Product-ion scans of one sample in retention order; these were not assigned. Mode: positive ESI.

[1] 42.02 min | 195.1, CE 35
* 137.1|0.1
* 158.8|0.1
* 176.9|0.1
* 194.7|100.0

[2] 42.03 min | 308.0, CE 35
* 307.7|100.0

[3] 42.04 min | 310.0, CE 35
* 309.7|100.0

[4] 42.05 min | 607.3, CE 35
* 607.0|100.0

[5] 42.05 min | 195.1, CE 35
* 153.9|0.1
* 176.9|0.1
* 194.7|100.0

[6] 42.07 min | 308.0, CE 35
* 138.8|0.1
* 148.8|0.1
* 192.9|0.1
* 205.0|0.1
* 210.1|0.1
* 217.9|0.1
* 222.9|0.1
* 243.9|0.1
* 245.2|0.1
* 247.7|0.1
* 250.0|0.1
* 263.0|0.1
* 272.1|0.1
* 272.8|0.1
* 279.3|0.1
* 282.0|0.1
* 290.0|0.4
* 290.8|0.1
* 298.9|0.1
* 307.7|100.0

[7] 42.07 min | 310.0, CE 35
* 151.9|0.1
* 244.0|0.1
* 247.8|0.1
* 250.0|0.1
* 263.8|0.1
* 264.8|0.1
* 268.8|0.1
* 273.1|0.1
* 274.0|0.1
* 277.1|0.1
* 281.9|0.1
* 282.7|0.1
* 285.4|0.1
* 290.0|0.1
* 291.9|0.4
* 292.8|0.1
* 309.6|100.0

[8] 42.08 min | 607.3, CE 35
* 607.0|100.0

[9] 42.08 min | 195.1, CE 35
* 119.0|0.1
* 153.0|0.1
* 194.7|100.0

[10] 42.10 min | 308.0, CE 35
* 122.9|0.1
* 133.1|0.1
* 163.1|0.1
* 166.0|0.1
* 185.9|0.1
* 193.0|0.1
* 209.9|0.1
* 234.8|0.1
* 239.8|0.1
* 248.0|0.1
* 248.9|0.1
* 261.9|0.1
* 264.2|0.1
* 266.7|0.1
* 270.9|0.1
* 272.3|0.1
* 272.9|0.1
* 280.0|0.1
* 287.7|0.1
* 288.9|0.1
* 289.9|0.1
* 290.7|0.2
* 307.6|100.0

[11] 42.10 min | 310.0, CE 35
* 164.1|0.1
* 211.8|0.1
* 232.0|0.1
* 249.9|0.1
* 251.7|0.1
* 256.1|0.1
* 263.9|0.2
* 264.8|0.1
* 267.7|0.5
* 281.8|0.1
* 291.2|0.1
* 291.9|0.3
* 292.9|0.1
* 301.0|0.1
* 309.6|100.0

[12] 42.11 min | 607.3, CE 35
* 607.0|100.0

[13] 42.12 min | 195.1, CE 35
* 148.8|0.1
* 194.7|100.0

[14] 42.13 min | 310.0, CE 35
* 252.0|0.1
* 263.8|0.1
* 268.7|0.1
* 272.8|0.1
* 274.2|0.1
* 281.9|0.1
* 289.2|0.1
* 291.2|0.1
* 291.9|0.3
* 292.8|0.2
* 301.1|0.1
* 309.6|100.0

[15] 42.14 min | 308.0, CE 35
* 307.7|100.0

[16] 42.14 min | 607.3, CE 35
* 606.9|100.0

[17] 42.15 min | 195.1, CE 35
* 134.9|0.1
* 177.0|0.1
* 194.7|100.0

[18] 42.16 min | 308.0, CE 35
* 108.9|0.1
* 214.1|0.1
* 214.8|0.1
* 225.0|0.1
* 243.9|0.1
* 247.9|0.1
* 260.1|0.1
* 263.8|0.1
* 266.2|0.1
* 267.0|0.1
* 272.2|0.1
* 272.8|0.1
* 277.0|0.1
* 279.8|0.1
* 280.8|0.1
* 288.8|0.1
* 289.8|0.2
* 290.8|0.1
* 307.6|100.0

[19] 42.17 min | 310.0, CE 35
* 128.8|0.1
* 174.8|0.1
* 226.8|0.1
* 232.1|0.1
* 249.8|0.1
* 251.0|0.1
* 253.8|0.1
* 265.8|0.1
* 274.1|0.1
* 274.7|0.1
* 281.8|0.1
* 282.9|0.1
* 283.7|0.1
* 292.7|0.1
* 299.9|0.1
* 301.0|0.1
* 309.6|100.0

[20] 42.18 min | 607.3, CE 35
* 607.1|100.0

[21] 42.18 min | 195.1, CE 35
* 176.9|100.0

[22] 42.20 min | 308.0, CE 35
* 160.8|4.7
* 167.0|4.3
* 168.9|4.0
* 211.8|5.1
* 238.0|2.7
* 243.8|3.1
* 269.3|6.0
* 280.0|27.0
* 280.8|9.3
* 288.0|7.0
* 289.7|100.0
* 298.8|11.8

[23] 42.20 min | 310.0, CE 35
* 149.9|0.1
* 170.9|0.1
* 196.1|0.1
* 236.2|0.1
* 237.9|0.1
* 245.9|0.1
* 249.9|0.1
* 250.9|0.1
* 251.9|0.1
* 263.7|0.1
* 265.1|0.1
* 268.7|0.1
* 274.3|0.1
* 275.0|0.1
* 279.0|0.1
* 281.9|0.1
* 282.8|0.1
* 288.9|0.1
* 291.9|0.3
* 292.9|0.1
* 309.6|100.0

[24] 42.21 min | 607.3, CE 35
* 606.9|100.0

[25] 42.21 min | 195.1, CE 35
* 118.8|100.0
* 136.9|59.0
* 139.0|51.3

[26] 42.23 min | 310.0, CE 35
* 112.0|0.1
* 180.0|0.1
* 186.0|0.1
* 192.8|0.1
* 212.8|0.1
* 223.1|0.1
* 245.9|0.1
* 247.9|0.1
* 249.9|0.1
* 251.9|0.1
* 252.9|0.1
* 263.9|0.1
* 265.0|0.1
* 268.7|0.1
* 274.3|0.1
* 275.0|0.1
* 280.0|0.1
* 281.8|0.1
* 283.8|0.1
* 292.8|0.1
* 309.6|100.0

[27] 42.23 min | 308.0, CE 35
* 120.9|0.1
* 136.9|0.1
* 261.8|0.1
* 265.7|0.8
* 266.9|0.1
* 279.7|0.1
* 288.9|0.1
* 290.2|0.2
* 291.0|0.1
* 299.3|0.1
* 307.6|100.0

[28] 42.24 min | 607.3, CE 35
* 607.0|100.0

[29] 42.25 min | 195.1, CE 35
* 152.9|0.1
* 153.9|0.1
* 176.8|0.1
* 194.7|100.0

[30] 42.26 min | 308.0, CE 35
* 125.0|0.1
* 153.0|0.1
* 164.9|0.1
* 185.0|0.1
* 239.8|0.1
* 240.7|0.1
* 242.1|0.1
* 248.0|0.1
* 248.8|0.1
* 261.8|0.1
* 266.8|0.1
* 270.3|0.1
* 272.8|0.1
* 278.1|0.1
* 279.8|0.1
* 287.8|0.1
* 289.7|0.1
* 290.9|0.2
* 307.6|100.0

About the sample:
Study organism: Solanum lycopersicum
Instrument: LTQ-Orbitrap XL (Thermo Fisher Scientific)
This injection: cultivar: Micro-Tom; ecotype: Micro-Tom; tissue: fruit
Project: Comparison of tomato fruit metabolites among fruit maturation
